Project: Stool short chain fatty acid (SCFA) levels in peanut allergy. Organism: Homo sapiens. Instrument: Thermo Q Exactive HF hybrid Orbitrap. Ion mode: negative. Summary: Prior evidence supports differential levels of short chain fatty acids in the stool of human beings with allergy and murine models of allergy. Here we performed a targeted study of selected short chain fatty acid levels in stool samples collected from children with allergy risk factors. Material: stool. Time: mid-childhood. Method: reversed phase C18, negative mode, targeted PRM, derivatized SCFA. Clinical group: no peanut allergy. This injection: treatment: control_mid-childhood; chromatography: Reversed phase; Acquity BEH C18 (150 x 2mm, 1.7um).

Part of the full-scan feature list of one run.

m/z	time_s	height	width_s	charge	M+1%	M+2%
355.8621	313	6.4e3	3	-	-	-
166.0117	313	5.8e3	2	-	-	-
240.9031	313	5.8e3	5	-	-	-
356.0775	313	1.7e4	3	-	-	-
383.0966	313	1.6e4	3	-	-	-
234.7616	313	7.3e3	10	-	-	-
226.9113	313	7.1e3	14	-	-	-
287.9132	313	6.6e3	14	-	-	-
308.9075	313	5.2e3	7	-	-	-
225.0620	313	5.1e3	3	-	-	-
366.1062	313	1.7e4	3	-	-	-
166.0134	313	6.8e3	9	-	-	-
266.9104	313	5.9e3	5	-	-	-
488.8953	313	5.2e3	8	-	-	-
245.1608	313	5.1e3	2	-	-	-
174.9969	314	2.4e4	4	-	-	-
235.9910	314	1.7e4	4	-	-	-
320.1006	314	1.7e4	3	-	-	-
226.9276	314	1.4e4	20	-	-	-
181.0162	314	1.2e4	4	-	-	-
207.9847	314	9.0e3	5	-	-	-
251.0788	314	8.7e3	4	-	-	-
377.8445	314	6.6e3	18	-	-	-
222.0885	314	6.3e3	5	-	-	-
231.9557	314	6.2e3	5	-	-	-
325.9070	314	5.7e3	8	-	-	-
391.8888	314	5.5e3	6	-	-	-
199.8991	314	1.3e4	3	-	-	-
222.9617	314	8.9e3	58	-	-	-
254.9268	314	5.4e3	4	-	-	-
192.8901	314	5.3e3	2	-	-	-
366.9314	314	7.5e3	17	-	-	-
270.9490	314	5.5e3	5	-	-	-
226.9008	315	8.2e3	10	-	-	-
489.8720	315	6.3e3	9	-	-	-
394.8424	315	6.0e3	2	-	-	-
345.8649	315	5.9e3	8	-	-	-
222.9062	315	5.8e3	8	-	-	-
323.9388	315	7.8e3	17	-	-	-
496.0810	315	7.1e3	3	-	-	-
356.9416	315	5.8e3	6	-	-	-
277.9233	315	5.1e3	3	-	-	-
206.0570	316	2.9e4	6	-	-	-
350.0768	316	1.7e4	6	-	-	-
385.9397	316	6.1e3	16	-	-	-
172.9575	316	5.9e3	4	-	-	-
194.9664	316	5.8e3	3	-	-	-
290.9717	316	5.2e3	5	-	-	-
314.1000	316	2.4e4	5	-	-	-
174.9148	316	2.2e4	4	-	-	-
274.9608	316	8.1e3	30	-	-	-
180.8130	316	7.5e3	6	-	-	-
410.8133	316	6.6e3	17	-	-	-
341.9062	316	5.5e3	6	-	-	-
182.8100	316	5.2e3	3	-	-	-
377.0958	316	1.4e4	5	-	-	-
181.0164	316	9.2e3	2	-	-	-
168.9055	316	9.2e3	3	-	-	-
354.8963	316	7.4e3	11	-	-	-
475.8607	316	5.9e3	11	-	-	-
420.2738	316	1.1e4	4	-	-	-
201.8948	316	5.7e3	3	-	-	-
429.0965	316	5.3e3	5	-	-	-
204.9367	317	7.4e3	19	-	-	-
235.8628	317	1.6e4	5	-	-	-
267.8873	317	7.5e3	20	-	-	-
352.0739	317	6.6e3	4	-	-	-
183.9127	317	6.4e3	5	-	-	-
294.1102	317	2.3e4	3	-	-	-
174.9153	317	2.0e4	3	-	-	-
282.0737	317	1.5e4	3	-	-	-
199.8992	317	1.3e4	5	-	-	-
179.0345	317	5.2e3	6	-	-	-
164.8355	318	7.4e3	10	-	-	-
162.9819	318	5.7e3	2	-	-	-
370.8874	318	1.3e4	41	-	-	-
441.1236	318	7.1e3	2	-	-	-
281.8554	318	5.4e3	4	-	-	-
168.9056	318	9.4e3	3	-	-	-
198.9224	318	6.6e3	7	-	-	-
174.9334	318	6.4e3	16	-	-	-
316.8969	318	6.1e3	9	-	-	-
318.9527	318	5.4e3	5	-	-	-
231.9557	318	5.2e3	2	-	-	-
215.0098	318	3.1e4	1	-	-	-
384.8757	318	5.6e3	6	-	-	-
365.9028	318	5.6e3	3	-	-	-
199.0973	318	5.2e3	4	-	-	-
359.8535	318	5.2e3	5	-	-	-
151.0118	319	6.3e3	17	-	-	-
222.8859	319	5.5e3	11	-	-	-
392.8703	319	6.3e3	15	-	-	-
383.8522	319	6.2e3	3	-	-	-
225.0620	319	5.8e3	9	-	-	-
226.8712	319	6.9e3	3	-	-	-
171.0195	320	1.0e4	28	-	-	-
169.0864	320	6.1e3	5	-	-	-
481.8775	320	5.2e3	8	-	-	-
207.9842	320	7.4e3	7	-	-	-
294.9153	320	5.3e3	6	-	-	-
